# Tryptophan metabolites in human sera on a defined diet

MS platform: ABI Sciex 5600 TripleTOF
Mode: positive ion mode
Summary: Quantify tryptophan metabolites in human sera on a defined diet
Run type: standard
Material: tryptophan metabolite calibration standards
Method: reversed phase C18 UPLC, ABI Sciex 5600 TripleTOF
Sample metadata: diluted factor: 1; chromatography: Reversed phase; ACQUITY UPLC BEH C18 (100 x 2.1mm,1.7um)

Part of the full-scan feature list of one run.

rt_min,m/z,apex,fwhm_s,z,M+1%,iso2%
14.49,265.135,1.5e2,34,-,-,-
14.49,307.262,1.4e2,34,-,-,-
14.49,355.156,1.4e2,51,-,-,-
14.49,343.176,1.4e2,48,-,-,-
14.49,237.139,1.3e2,55,-,-,-
14.49,307.191,1.3e2,16,-,-,-
14.49,227.226,1.2e2,23,-,-,-
14.49,373.322,1.2e2,21,-,-,-
14.49,350.297,1.2e2,16,-,-,-
14.49,209.142,1.1e2,48,-,-,-
14.49,109.092,1.1e2,18,-,-,-
14.49,151.128,1.1e2,32,-,-,-
14.49,327.221,1.1e2,11,-,-,-
14.49,102.136,1.0e2,41,-,-,-
14.49,111.090,9.7e1,28,-,-,-
14.49,169.103,9.7e1,28,-,-,-
14.49,97.072,8.9e1,34,-,-,-
14.49,242.149,8.2e1,23,-,-,-
14.49,405.326,7.6e1,21,-,-,-
14.49,233.104,7.5e1,28,-,-,-
14.49,221.213,7.0e1,25,-,-,-
14.49,343.268,6.4e1,14,-,-,-
14.53,209.104,1.2e2,25,-,-,-
14.53,132.078,7.4e1,21,-,-,-
14.57,277.245,2.1e2,18,-,-,-
14.57,92.044,1.7e2,28,-,-,-
14.57,171.097,1.7e2,34,-,-,-
14.57,371.149,1.2e2,46,-,-,-
14.57,57.056,7.9e1,21,-,-,-
14.57,297.205,7.8e1,23,-,-,-
14.57,107.094,6.7e1,9,-,-,-
14.57,175.059,5.3e1,18,-,-,-
14.64,257.279,2.1e2,18,-,-,-
14.68,129.078,1.2e2,9,-,-,-
14.68,255.260,1.0e2,46,-,-,-
14.72,321.277,9.9e1,18,-,-,-
14.72,229.171,7.1e1,16,-,-,-
14.72,111.054,5.8e1,9,-,-,-
14.72,293.175,5.1e1,9,-,-,-
14.80,267.264,6.4e1,16,-,-,-
